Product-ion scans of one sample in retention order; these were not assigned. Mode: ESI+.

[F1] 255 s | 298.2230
m/z 87.043/6.3|120.054/5.7|131.028/6.1|158.060/9.3|159.069/51.3|160.078/8.8|172.076/37.1|173.082/9.7|175.065/6.4|186.092/7.2|199.098/9.4|212.109/9.1|296.201/15.7|298.220/100.0

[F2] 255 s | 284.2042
m/z 159.070/69.0|160.075/15.3|162.053/19.7|172.076/55.4|174.057/21.7|175.059/25.3|176.069/16.8|184.075/100.0|185.084/28.6|186.058/53.7|198.092/86.0|199.096/18.4|240.141/26.0|284.204/44.1

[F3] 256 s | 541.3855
m/z 184.075/5.4|185.083/3.9|236.092/2.3|269.164/3.0|270.185/100.0|271.190/11.4|272.200/64.9|273.202/12.6|274.218/2.4|284.204/2.8|286.179/4.7|287.085/3.3|314.167/2.4|338.658/3.2

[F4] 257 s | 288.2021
m/z 146.060/10.8|158.061/26.0|159.068/93.8|160.072/14.0|162.056/23.6|172.075/18.8|175.064/52.4|184.076/49.6|185.082/16.6|186.085/35.5|188.074/13.0|198.092/50.0|212.109/11.8|286.183/100.0

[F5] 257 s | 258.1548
m/z 146.063/18.7|147.070/17.4|158.058/5.4|162.048/3.5|174.058/7.9|175.062/100.0|176.070/11.0|186.056/87.5|187.054/19.1|188.070/22.0|189.084/5.9|200.071/7.4|202.085/5.6|214.094/4.0

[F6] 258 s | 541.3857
m/z 157.082/2.2|159.067/2.5|184.071/2.2|185.080/3.4|198.107/3.7|270.186/100.0|271.190/20.6|272.203/62.7|273.206/14.7|286.183/3.2|373.198/2.1|396.124/2.3|397.241/2.4|489.555/3.9

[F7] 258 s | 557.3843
m/z 270.186/89.8|271.190/18.5|272.202/100.0|273.218/9.8|284.211/12.4|286.183/49.1|287.189/12.8|288.200/36.3|289.203/16.7|292.173/5.5|298.225/19.6|299.221/6.1|329.929/6.3|409.222/6.1

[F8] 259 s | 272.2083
m/z 145.052/2.2|158.061/2.7|159.069/100.0|160.072/13.2|168.081/6.6|172.078/37.6|173.083/8.9|174.085/2.4|175.065/3.6|184.077/73.1|185.084/24.5|186.089/13.8|198.091/5.3|270.187/83.7

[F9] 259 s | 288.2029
m/z 158.061/15.5|159.067/100.0|160.073/12.3|162.055/33.7|172.078/33.1|173.080/11.5|175.064/37.3|183.070/8.6|184.076/26.3|185.080/12.3|186.082/27.3|188.071/11.7|198.092/42.9|286.183/56.4

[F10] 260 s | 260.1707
m/z 146.059/20.4|147.068/23.7|174.053/7.1|175.063/100.0|176.069/13.7|177.069/3.8|186.055/29.5|187.059/10.7|188.072/18.6|189.078/3.6|201.086/4.3|202.084/6.7|244.067/4.3|258.148/20.3

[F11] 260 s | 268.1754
m/z 159.068/28.0|168.082/8.7|172.076/17.7|173.085/2.8|184.077/100.0|185.084/38.0|186.090/13.4|198.094/8.5|199.097/3.5|210.091/2.5|212.110/2.3

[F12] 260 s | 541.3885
m/z 159.069/4.0|173.055/2.5|270.186/89.7|270.892/2.2|271.191/13.8|272.202/100.0|273.203/9.9|274.196/2.8|284.230/2.6

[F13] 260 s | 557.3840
m/z 162.050/6.8|185.084/7.8|186.087/6.8|254.143/7.2|270.186/100.0|271.178/8.9|272.200/100.0|273.206/25.4|284.201/14.6|286.183/84.1|287.178/17.4|288.196/47.5|289.200/15.0|499.847/7.8

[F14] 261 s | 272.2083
m/z 130.066/2.7|158.060/3.4|159.068/100.0|160.072/13.2|168.081/5.8|172.075/43.0|173.080/7.5|175.062/4.2|184.075/63.8|185.081/29.8|186.088/10.9|198.091/8.1|199.097/2.8|270.187/92.3

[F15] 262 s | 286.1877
m/z 158.060/18.1|159.066/63.0|162.054/19.4|172.076/28.0|175.061/17.5|183.067/26.3|184.075/80.5|185.082/21.8|186.078/19.4|198.091/100.0|199.094/18.4|212.105/17.4|226.123/16.9|240.137/12.6

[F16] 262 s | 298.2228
m/z 159.067/100.0|160.071/13.4|172.075/76.5|173.082/27.1|183.073/6.1|184.078/12.5|186.089/8.5|188.074/5.4|196.077/10.6|198.091/23.1|199.099/5.6|212.100/17.2|214.121/6.8|296.200/33.4

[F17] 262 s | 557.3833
m/z 168.084/2.2|184.075/2.5|185.088/5.1|229.150/3.1|254.172/3.7|270.187/61.8|271.187/9.7|272.200/41.4|273.202/6.7|274.214/2.5|286.181/100.0|287.186/16.3|288.193/16.0|304.146/2.6

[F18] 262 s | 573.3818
m/z 159.077/3.7|172.075/3.0|184.076/2.9|268.170/2.9|270.178/2.8|273.225/2.4|286.181/100.0|287.183/15.4|288.196/41.5|289.206/4.4|290.199/2.4|298.217/4.3|299.212/2.9|437.181/3.0

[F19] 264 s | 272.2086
m/z 130.066/3.3|158.060/3.3|159.069/96.9|160.072/13.1|168.081/7.7|172.077/41.6|173.083/10.4|175.062/12.5|184.077/70.1|185.082/31.6|186.088/14.3|188.071/3.4|198.092/4.7|270.187/100.0

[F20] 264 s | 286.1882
m/z 146.059/9.6|158.059/21.7|159.068/100.0|162.054/26.6|172.075/31.8|175.063/37.8|183.066/9.7|184.075/45.6|185.080/10.9|186.082/19.6|188.070/11.3|198.092/46.1|199.098/18.0|284.198/14.5

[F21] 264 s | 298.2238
m/z 85.062/5.4|158.065/5.5|159.067/59.4|160.076/16.1|172.076/100.0|173.081/25.0|184.075/17.8|186.090/8.1|198.085/5.4|199.101/6.6|212.113/6.7|228.138/9.7|242.153/5.7|296.203/18.9

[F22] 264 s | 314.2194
m/z 158.062/26.3|159.066/87.5|160.072/46.1|172.074/71.7|175.060/50.0|184.077/100.0|185.081/55.9|198.089/38.8|214.097/22.4|233.990/23.7|272.204/25.7|296.203/50.0|297.216/28.3|312.199/23.0

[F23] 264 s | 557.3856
m/z 159.069/6.8|226.130/5.6|270.184/57.2|271.188/15.6|272.200/100.0|273.200/6.8|284.199/14.5|286.178/30.8|288.195/74.5|289.193/11.0|299.208/5.6|300.842/8.6|319.179/7.5|555.421/6.3

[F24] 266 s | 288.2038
m/z 146.059/11.1|147.067/11.9|158.062/8.6|159.068/100.0|160.074/9.0|162.056/19.6|172.075/18.5|175.063/49.5|176.068/10.1|184.076/17.9|186.086/18.2|188.071/12.1|198.090/11.0|286.182/42.6

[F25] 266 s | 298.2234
m/z 158.061/8.4|159.067/100.0|160.073/13.0|162.054/6.1|172.077/92.7|173.084/15.7|175.065/5.8|184.077/17.3|196.078/8.6|198.084/5.7|200.099/8.1|208.939/6.3|213.103/6.4|296.201/27.2

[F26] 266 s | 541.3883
m/z 185.083/2.3|186.087/2.1|270.186/100.0|271.191/28.1|272.202/69.2|273.209/12.2

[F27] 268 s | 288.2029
m/z 146.062/8.7|147.066/13.0|158.061/12.4|159.069/100.0|160.072/10.7|162.057/33.9|172.075/21.7|173.084/9.5|175.063/80.1|176.073/7.9|186.086/44.8|188.070/10.4|270.186/6.2|286.186/48.1

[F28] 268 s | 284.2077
m/z 130.065/13.0|146.056/20.3|159.069/100.0|160.073/26.3|162.055/24.6|172.074/56.6|175.064/49.3|184.077/24.1|185.081/22.4|186.059/42.9|188.070/16.2|198.094/29.9|202.080/15.2|212.100/14.9

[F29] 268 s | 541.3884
m/z 270.186/68.0|271.188/9.7|272.202/100.0|273.204/12.9

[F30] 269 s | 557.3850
m/z 184.084/4.2|185.089/3.3|186.087/3.2|270.187/54.0|271.189/7.6|272.200/100.0|273.200/8.8|274.189/3.9|276.174/2.9|284.197/11.5|286.187/4.7|288.195/57.7|289.201/11.5|298.211/4.2

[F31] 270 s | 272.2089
m/z 130.064/2.1|158.060/2.8|159.069/100.0|160.072/12.3|168.081/4.8|172.076/50.2|173.081/10.6|175.064/3.5|184.076/39.8|185.083/21.0|186.089/9.7|188.070/2.0|198.091/2.7|270.186/55.2

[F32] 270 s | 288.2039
m/z 144.045/4.3|158.061/8.1|159.068/100.0|160.072/9.2|162.055/22.9|172.076/27.7|173.081/5.0|175.062/16.2|176.069/5.8|186.091/30.8|200.107/4.5|214.123/4.3|270.187/4.5|286.186/6.8

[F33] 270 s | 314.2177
m/z 130.067/35.9|159.066/100.0|161.077/15.4|162.049/19.3|172.075/74.9|175.063/57.5|176.071/47.5|184.079/79.9|185.082/29.0|186.059/29.7|188.070/32.4|203.084/17.4|210.091/25.5|296.209/35.1

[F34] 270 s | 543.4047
m/z 161.045/2.5|185.080/9.3|187.036/2.8|201.036/2.7|270.184/41.3|271.184/6.1|272.199/100.0|273.210/12.1|274.210/5.2|288.208/5.3|298.713/5.6|317.167/4.7|395.476/2.6|446.660/3.1

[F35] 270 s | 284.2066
m/z 146.060/25.1|147.072/11.5|159.067/100.0|160.067/11.0|162.054/50.0|172.075/63.1|174.051/34.0|175.064/74.1|184.079/27.0|185.080/15.7|186.060/74.6|188.071/30.4|200.077/11.0|214.088/13.4

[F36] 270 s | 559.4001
m/z 158.876/2.2|159.069/2.0|172.075/3.0|261.068/2.3|263.049/2.3|270.186/40.5|271.187/11.9|272.201/100.0|273.208/17.1|274.185/3.8|288.197/94.3|289.200/17.5|298.220/2.2|519.590/2.2

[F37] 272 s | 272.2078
m/z 146.061/3.9|159.067/100.0|160.073/15.5|168.080/6.9|172.077/43.5|173.080/14.2|175.062/9.8|184.074/55.1|185.083/41.0|186.081/15.4|188.073/2.5|198.090/5.7|199.095/2.5|270.185/51.2

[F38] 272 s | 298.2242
m/z 158.059/5.4|159.066/54.5|160.072/13.5|172.076/100.0|173.085/12.6|182.091/3.5|184.078/9.8|185.082/5.2|186.094/7.3|197.084/3.2|198.092/4.7|210.090/4.8|211.100/5.0|296.198/22.6

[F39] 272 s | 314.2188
m/z 158.059/18.1|159.069/100.0|160.073/35.7|172.075/69.7|174.053/23.6|175.066/21.4|176.071/18.5|183.068/15.9|184.075/95.4|188.065/22.1|196.077/14.0|198.089/35.2|212.106/17.0|272.194/14.0

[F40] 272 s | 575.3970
m/z 159.069/11.0|201.009/4.3|202.077/5.3|274.217/4.1|286.187/11.5|288.194/100.0|289.203/15.8|290.225/5.1|302.209/4.4|314.217/4.4|439.295/4.3|460.288/5.9|534.693/4.8|541.065/3.8

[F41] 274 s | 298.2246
m/z 145.050/4.0|158.067/3.1|159.068/90.4|160.072/11.5|172.076/100.0|173.082/29.7|184.077/14.4|185.083/5.0|186.091/8.5|196.079/5.7|198.091/11.9|210.095/4.3|224.105/3.4|296.202/20.4

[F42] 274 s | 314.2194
m/z 159.069/34.2|160.073/19.7|162.055/11.2|172.077/38.2|173.078/9.5|175.064/16.6|184.078/26.6|185.083/9.8|186.087/13.9|188.074/12.6|196.070/8.0|217.107/9.4|296.196/13.2|314.215/100.0

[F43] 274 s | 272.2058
m/z 158.064/7.9|159.068/100.0|160.071/17.3|168.081/6.3|172.074/51.9|173.082/21.6|175.064/22.7|184.077/68.4|185.084/28.7|186.064/21.0|187.093/6.5|188.068/13.8|200.074/6.3|270.186/73.6

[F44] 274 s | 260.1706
m/z 137.154/8.9|144.081/8.6|146.058/18.8|147.068/18.8|162.058/14.0|174.054/5.3|175.062/100.0|176.066/16.3|177.073/6.9|186.061/5.9|188.075/15.5|189.073/4.8|202.095/8.4|258.152/30.8

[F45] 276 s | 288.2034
m/z 146.061/11.0|147.068/12.7|159.066/8.0|172.077/2.4|174.057/5.4|175.064/100.0|176.066/9.9|186.055/17.5|187.061/2.2|188.071/19.5|189.075/6.5|200.072/2.4|202.085/3.0|286.185/28.7

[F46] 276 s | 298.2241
m/z 158.063/5.2|159.067/94.4|160.072/13.1|172.077/100.0|173.083/13.5|183.068/6.2|184.072/11.6|185.086/6.1|186.093/9.4|198.090/9.8|199.105/4.9|210.092/4.5|212.103/4.2|296.202/20.5

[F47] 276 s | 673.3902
m/z 211.135/22.7|297.118/9.4|307.245/8.4|315.105/51.2|316.104/19.4|334.126/8.4|381.262/57.5|382.263/34.4|425.274/8.4|503.244/26.1|504.232/10.4|527.318/19.7|528.311/10.0|673.383/100.0

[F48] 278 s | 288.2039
m/z 146.061/12.8|147.069/12.5|159.066/6.5|162.052/3.7|172.076/6.6|175.063/100.0|176.067/14.8|186.056/29.2|187.057/3.4|188.072/25.5|189.076/10.9|200.075/4.6|202.084/4.9|286.186/40.5

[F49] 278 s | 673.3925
m/z 127.039/11.8|168.028/8.5|211.138/12.1|315.113/59.4|330.149/8.8|333.115/10.3|335.124/8.8|357.194/14.7|381.264/70.9|382.267/29.1|503.252/42.1|504.263/9.4|527.320/35.3|673.385/100.0

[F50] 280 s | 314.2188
m/z 158.060/30.5|159.068/96.6|160.074/31.8|162.056/22.0|172.076/51.8|173.079/12.5|175.063/19.0|176.069/32.6|184.076/100.0|185.085/25.7|186.088/18.4|188.073/18.1|196.076/23.7|198.090/27.1

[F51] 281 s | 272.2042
m/z 133.050/5.1|146.061/4.3|159.065/9.8|160.081/4.5|168.084/9.7|172.078/14.0|176.070/4.3|184.075/12.8|185.085/7.6|186.068/8.3|226.150/4.3|270.186/26.3|270.339/5.1|272.201/100.0

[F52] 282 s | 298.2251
m/z 130.068/3.7|145.051/3.9|158.060/4.8|159.068/94.7|160.073/14.8|172.077/100.0|173.082/22.5|174.086/3.1|184.074/8.2|185.082/4.3|186.091/7.2|198.091/9.3|199.096/3.1|296.201/8.2

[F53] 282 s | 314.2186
m/z 146.064/17.2|158.060/19.4|159.067/100.0|160.073/17.3|162.053/21.2|172.078/55.4|174.057/16.3|175.061/28.9|184.074/30.3|188.070/18.3|198.089/25.0|216.101/15.6|296.201/19.7|312.221/17.5

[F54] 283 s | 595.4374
m/z 186.087/2.1|217.210/2.8|296.203/11.2|297.200/2.3|298.218/100.0|299.220/20.6|300.229/2.5|349.857/2.2|454.794/2.2

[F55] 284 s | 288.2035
m/z 146.061/9.5|147.067/13.4|174.058/2.9|175.063/100.0|176.067/12.3|186.055/20.2|187.058/2.0|188.071/23.0|189.076/8.7|202.085/4.2|286.185/20.2

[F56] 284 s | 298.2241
m/z 159.068/96.8|160.075/10.4|172.076/100.0|173.081/19.2|183.068/7.1|184.075/25.9|185.086/11.3|196.077/10.4|197.086/6.7|198.091/11.1|210.089/11.2|211.101/21.7|224.112/9.3|296.201/71.4

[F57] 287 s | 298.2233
m/z 146.058/9.2|159.069/100.0|160.073/10.7|172.074/48.4|173.077/13.8|174.060/6.8|183.068/8.1|184.073/37.4|185.080/17.3|186.088/9.5|198.089/13.7|210.091/22.2|211.095/7.2|296.200/46.5

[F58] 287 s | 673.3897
m/z 85.032/9.3|189.143/9.8|211.126/31.1|212.133/14.3|315.104/82.4|316.105/8.3|333.115/15.4|357.189/11.1|381.261/100.0|382.264/34.1|503.246/27.4|504.254/23.7|527.310/40.9|528.315/9.6

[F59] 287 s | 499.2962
m/z 183.100/9.5|211.131/27.0|212.130/5.9|248.282/5.5|327.178/7.2|329.160/58.0|330.166/6.3|336.233/6.1|351.074/5.5|353.229/100.0|354.245/12.2|357.182/9.9|358.185/9.5|499.293/49.6

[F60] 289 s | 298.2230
m/z 159.067/100.0|160.071/7.8|161.077/6.8|168.076/23.4|172.076/99.0|173.082/39.1|174.059/6.8|175.065/18.9|184.076/81.8|185.082/40.9|186.091/14.8|198.091/15.7|210.093/22.9|296.204/31.1

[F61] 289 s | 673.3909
m/z 169.050/8.0|187.062/7.1|211.128/14.0|231.143/7.3|315.104/73.8|333.115/25.8|357.186/9.6|381.260/100.0|382.261/16.5|503.241/36.5|504.257/8.0|527.322/56.2|528.319/10.3|529.363/6.7

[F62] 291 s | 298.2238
m/z 146.065/11.7|159.066/100.0|160.074/8.4|172.076/98.2|173.081/10.9|183.071/13.2|184.076/89.0|185.083/46.9|186.088/27.5|198.089/19.0|200.100/8.2|210.092/9.3|214.116/7.5|296.202/30.5

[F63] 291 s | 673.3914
m/z 169.045/13.4|211.134/16.4|229.136/7.7|315.105/100.0|316.106/10.2|333.114/19.5|340.195/6.8|381.261/94.3|382.258/18.4|383.275/8.0|423.252/8.4|503.250/25.7|527.316/22.0|528.321/14.1

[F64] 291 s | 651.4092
m/z 73.029/6.7|83.054/6.7|97.065/6.0|111.074/4.8|135.118/24.2|153.127/100.0|154.132/13.4|159.061/5.7|167.144/4.8|171.138/73.4|239.088/14.3|275.115/5.3|293.120/9.3|294.136/6.4

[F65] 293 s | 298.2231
m/z 158.061/5.6|159.068/77.7|160.070/7.4|168.077/6.9|172.076/42.8|183.064/9.9|184.075/100.0|185.083/39.0|186.089/18.7|196.071/5.7|198.089/11.6|210.090/11.2|212.097/8.5|296.203/15.7

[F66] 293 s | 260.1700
m/z 147.066/23.8|161.061/10.6|175.062/100.0|176.063/23.8|186.052/35.9|188.075/10.6|258.151/8.1

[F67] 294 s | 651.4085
m/z 85.030/8.0|111.118/6.8|135.118/27.5|153.127/100.0|154.133/7.1|171.067/9.8|171.136/69.4|173.147/9.5|189.148/13.0|239.093/8.6|274.175/7.0|275.115/7.1|299.253/5.6|388.773/8.9

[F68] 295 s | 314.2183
m/z 146.060/7.4|147.068/4.8|158.063/3.9|159.067/15.5|160.072/4.7|172.080/6.7|174.053/6.0|175.062/16.7|184.076/14.0|186.066/5.6|188.070/9.5|198.091/16.0|312.230/13.8|314.214/100.0

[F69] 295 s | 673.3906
m/z 211.129/12.8|315.107/58.3|316.113/8.1|333.120/9.0|357.190/6.9|381.263/69.9|382.262/20.5|384.263/4.0|503.250/27.1|504.253/7.6|527.325/26.4|528.318/7.4|529.314/3.4|673.382/100.0

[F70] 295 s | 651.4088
m/z 85.028/4.3|129.054/4.5|135.117/18.8|153.058/5.4|153.128/100.0|154.130/9.0|171.138/89.4|172.141/7.5|189.149/7.5|201.077/5.4|239.092/11.2|257.107/3.6|275.111/3.4|293.125/4.5

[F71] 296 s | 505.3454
m/z 73.029/6.2|93.066/11.2|94.071/9.3|97.064/5.7|107.092/3.5|125.157/3.8|135.116/37.1|136.119/3.8|153.128/100.0|171.143/35.5|172.146/6.5|173.139/3.8|183.143/5.6|189.147/4.3

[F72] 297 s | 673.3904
m/z 169.046/6.8|184.050/4.3|211.131/19.5|315.105/92.8|333.115/10.3|357.182/11.5|373.149/3.8|381.261/100.0|382.262/20.8|411.688/3.7|503.249/27.2|504.246/4.6|527.322/45.8|528.316/12.9

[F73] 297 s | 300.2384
m/z 158.069/2.2|159.067/35.2|168.082/2.3|172.076/26.1|173.085/6.2|184.076/30.1|185.083/12.3|186.090/8.6|198.093/4.1|298.218/100.0

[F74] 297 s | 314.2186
m/z 146.061/20.4|158.064/10.7|159.069/72.3|160.074/20.8|172.077/49.8|173.085/12.1|174.058/14.1|175.063/52.2|176.071/14.8|184.074/19.9|186.090/13.7|188.071/25.7|198.089/12.1|312.231/100.0

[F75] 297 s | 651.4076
m/z 97.064/6.8|135.116/35.2|147.061/9.8|153.052/7.9|153.128/100.0|154.133/12.3|159.069/7.1|163.147/8.3|171.137/77.2|172.142/9.3|181.156/7.9|239.092/17.2|275.113/9.4|293.124/10.6

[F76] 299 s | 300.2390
m/z 159.069/48.6|160.074/5.9|168.082/5.0|172.077/36.2|173.081/4.4|184.076/35.1|185.083/21.5|186.091/10.2|198.094/6.8|298.218/100.0

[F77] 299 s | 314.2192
m/z 146.060/51.6|158.065/14.5|159.068/84.6|160.071/19.9|162.056/20.1|172.076/57.2|174.058/25.7|175.063/98.8|176.067/22.9|186.082/21.1|188.073/74.3|189.075/19.2|200.062/13.0|312.232/100.0

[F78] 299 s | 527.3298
m/z 169.045/14.7|170.083/7.4|171.040/6.0|172.067/7.6|211.130/91.0|246.108/5.3|255.211/5.3|357.185/100.0|359.195/5.7|379.338/5.3|381.259/100.0|381.942/7.4|382.265/19.5|383.277/6.4

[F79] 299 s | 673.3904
m/z 169.891/10.7|315.103/71.2|325.291/11.7|333.112/31.2|357.156/13.7|358.169/17.6|363.278/11.2|381.262/100.0|382.271/16.1|503.247/43.9|504.246/11.7|525.220/13.7|527.311/32.2|528.434/12.2

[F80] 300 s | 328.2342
m/z 159.069/67.6|162.056/22.5|172.076/57.7|173.081/11.0|175.066/19.5|176.072/20.0|184.076/14.3|186.101/14.7|198.097/12.2|216.101/15.9|230.122/13.8|310.207/12.0|326.247/100.0|328.232/57.9

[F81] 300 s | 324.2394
m/z 158.061/14.7|159.065/22.7|170.066/15.1|172.073/100.0|173.072/15.1|182.118/16.9|184.077/47.1|186.093/23.6|190.039/16.9|198.088/28.0|199.105/24.9|202.095/16.9|212.139/15.1|224.104/15.1

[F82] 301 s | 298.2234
m/z 158.060/1.2|159.068/30.0|160.072/2.5|168.081/4.4|172.077/23.1|173.084/3.6|183.067/1.5|184.076/48.9|185.082/20.7|186.090/7.0|187.097/1.6|198.089/3.8|298.219/100.0

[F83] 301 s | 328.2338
m/z 146.034/5.8|158.061/3.8|159.067/6.5|172.074/30.2|173.088/8.2|174.062/5.5|175.067/6.3|176.078/4.0|186.088/3.4|200.104/4.9|324.222/3.2|325.235/8.4|326.250/100.0|328.232/8.9

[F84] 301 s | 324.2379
m/z 159.067/25.8|160.072/7.7|172.075/57.9|173.080/9.2|180.084/8.4|184.079/14.8|185.081/19.4|190.021/8.4|198.092/42.1|199.104/15.6|200.105/7.9|211.842/8.7|256.172/10.7|324.235/100.0

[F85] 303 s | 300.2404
m/z 159.069/80.2|160.073/6.9|172.077/45.0|173.083/11.5|174.083/2.0|184.076/36.5|185.083/19.1|186.091/11.0|198.091/4.1|199.097/2.1|214.125/2.0|298.217/100.0

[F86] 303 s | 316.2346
m/z 130.067/5.7|146.060/10.1|159.068/100.0|162.055/19.6|172.074/27.2|173.078/6.1|175.062/26.2|176.070/11.0|186.088/32.9|188.071/12.3|189.075/8.2|200.106/7.3|202.089/5.4|314.213/97.2

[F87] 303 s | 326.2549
m/z 132.081/4.5|159.067/40.1|160.071/7.2|172.075/75.1|173.080/10.4|184.073/15.3|185.081/11.0|186.091/6.0|198.094/17.5|199.095/9.7|211.098/5.2|224.106/6.7|256.165/5.5|324.233/100.0

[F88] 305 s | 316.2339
m/z 147.064/12.4|158.060/13.3|159.069/100.0|160.068/14.4|162.053/13.5|172.077/23.1|173.083/14.5|175.062/51.8|186.089/13.4|188.072/15.0|189.075/15.7|214.121/12.1|298.218/15.4|314.212/79.9

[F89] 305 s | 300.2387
m/z 120.040/3.6|146.060/6.4|159.067/61.1|160.071/7.0|161.077/2.4|172.076/37.2|173.084/10.9|175.065/3.3|184.074/21.5|185.083/16.1|186.089/12.8|198.087/4.5|199.085/2.6|298.217/100.0

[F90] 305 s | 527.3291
m/z 169.039/4.3|182.991/3.2|211.132/70.5|212.134/8.5|245.858/2.9|329.161/3.1|351.134/4.5|357.190/78.4|358.190/15.0|379.233/3.7|381.260/100.0|382.267/23.3|485.290/3.2|525.310/4.5

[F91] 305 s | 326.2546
m/z 159.067/14.6|160.074/12.6|172.075/59.2|173.084/9.8|183.066/6.8|184.077/34.8|185.084/11.2|186.090/9.3|196.076/4.5|198.091/15.4|199.102/4.8|210.092/4.6|256.166/7.9|324.234/100.0

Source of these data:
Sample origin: Pseudomonas aeruginosa
Instrument: microTOF LC
Study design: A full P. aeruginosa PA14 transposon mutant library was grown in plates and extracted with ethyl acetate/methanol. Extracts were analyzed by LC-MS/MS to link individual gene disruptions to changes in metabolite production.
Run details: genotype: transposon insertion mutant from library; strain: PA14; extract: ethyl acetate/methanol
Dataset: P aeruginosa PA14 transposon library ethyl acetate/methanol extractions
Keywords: proteomics
